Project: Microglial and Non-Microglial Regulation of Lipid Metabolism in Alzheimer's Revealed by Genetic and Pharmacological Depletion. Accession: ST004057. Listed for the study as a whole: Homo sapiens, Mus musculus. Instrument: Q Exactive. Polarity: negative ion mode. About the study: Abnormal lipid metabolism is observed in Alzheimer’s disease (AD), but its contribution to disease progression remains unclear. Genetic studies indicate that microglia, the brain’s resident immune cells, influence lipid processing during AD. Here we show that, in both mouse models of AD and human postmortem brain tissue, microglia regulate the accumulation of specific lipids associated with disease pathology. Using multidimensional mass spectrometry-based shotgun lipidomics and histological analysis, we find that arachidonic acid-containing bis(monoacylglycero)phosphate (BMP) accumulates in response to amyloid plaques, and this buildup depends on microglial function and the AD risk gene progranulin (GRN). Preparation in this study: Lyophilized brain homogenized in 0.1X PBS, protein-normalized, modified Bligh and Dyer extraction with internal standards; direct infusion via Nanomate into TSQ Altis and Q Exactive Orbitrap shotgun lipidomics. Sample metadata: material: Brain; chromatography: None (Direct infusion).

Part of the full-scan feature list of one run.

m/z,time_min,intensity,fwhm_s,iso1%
798.556,3.44,2.9e5,14,-
872.589,3.45,6.2e4,29,-
643.444,3.47,7.4e4,8,-
758.931,3.47,6.8e4,4,-
765.536,3.47,6.2e4,13,-
808.583,3.48,9.5e4,12,-
838.632,3.48,8.7e4,4,-
820.621,3.48,8.6e4,37,-
781.556,3.49,7.2e4,17,-
902.517,3.49,6.5e4,5,-
918.830,3.49,6.1e4,14,-
787.526,3.52,2.1e5,17,-
610.448,3.52,6.5e4,5,-
874.485,3.58,6.4e4,11,-
752.555,3.60,7.1e4,13,-
779.477,3.60,6.1e4,23,-
870.553,3.61,1.2e5,14,-
757.590,3.61,7.6e4,43,-
680.507,3.61,6.6e4,14,-
893.580,3.61,6.2e4,11,-
560.451,3.61,6.2e4,7,-
754.494,3.63,6.3e4,6,-
606.886,3.64,5.8e4,4,-
619.285,3.65,9.0e4,6,-
758.930,3.65,6.9e4,14,-
565.366,3.65,6.6e4,10,-
845.606,3.65,5.8e4,3,-
812.514,3.66,1.7e5,7,-
675.937,3.66,1.3e5,11,-
855.933,3.66,9.0e4,9,-
738.386,3.66,8.1e4,10,-
781.512,3.66,7.5e4,16,-
558.952,3.66,7.3e4,5,-
877.623,3.66,7.1e4,17,-
859.622,3.66,6.4e4,14,-
531.302,3.66,5.9e4,24,-
798.555,3.67,2.7e5,7,-
848.650,3.67,1.5e5,6,-
869.949,3.67,7.3e4,14,-
801.481,3.67,6.3e4,13,-
659.447,3.67,6.1e4,20,-
807.569,3.67,5.8e4,17,-
850.520,3.68,9.9e4,17,-
809.932,3.68,6.4e4,31,-
781.531,3.69,1.7e5,14,-
833.514,3.69,7.8e4,3,-
894.939,3.69,7.3e4,4,-
715.563,3.69,7.1e4,11,-
783.529,3.70,6.8e4,4,-
604.476,3.70,6.0e4,9,-
793.554,3.72,8.1e4,14,-
608.949,3.72,6.1e4,6,-
625.941,3.73,1.2e5,10,-
643.444,3.73,6.2e4,16,-
586.957,3.74,7.2e4,20,-
670.939,3.74,6.9e4,15,-
504.954,3.74,6.5e4,12,-
833.515,3.76,7.6e4,5,-
866.514,3.77,6.3e4,7,-
893.580,3.78,7.2e4,5,-
781.556,3.78,6.4e4,10,-
820.602,3.78,5.9e4,6,-
575.944,3.85,8.1e4,6,-
801.481,3.85,6.2e4,9,-
893.617,3.85,6.1e4,5,-
988.839,3.86,6.8e4,20,-
781.512,3.87,6.5e4,14,-
783.529,3.87,6.0e4,5,-
781.473,3.89,6.5e4,11,-
525.956,3.91,6.4e4,5,-
758.931,3.92,6.8e4,10,-
991.912,3.92,6.7e4,4,-
604.476,3.92,5.9e4,7,-
809.933,3.93,7.4e4,4,-
785.486,3.93,7.2e4,13,-
786.943,3.97,5.9e4,3,-
910.460,3.98,6.3e4,26,-
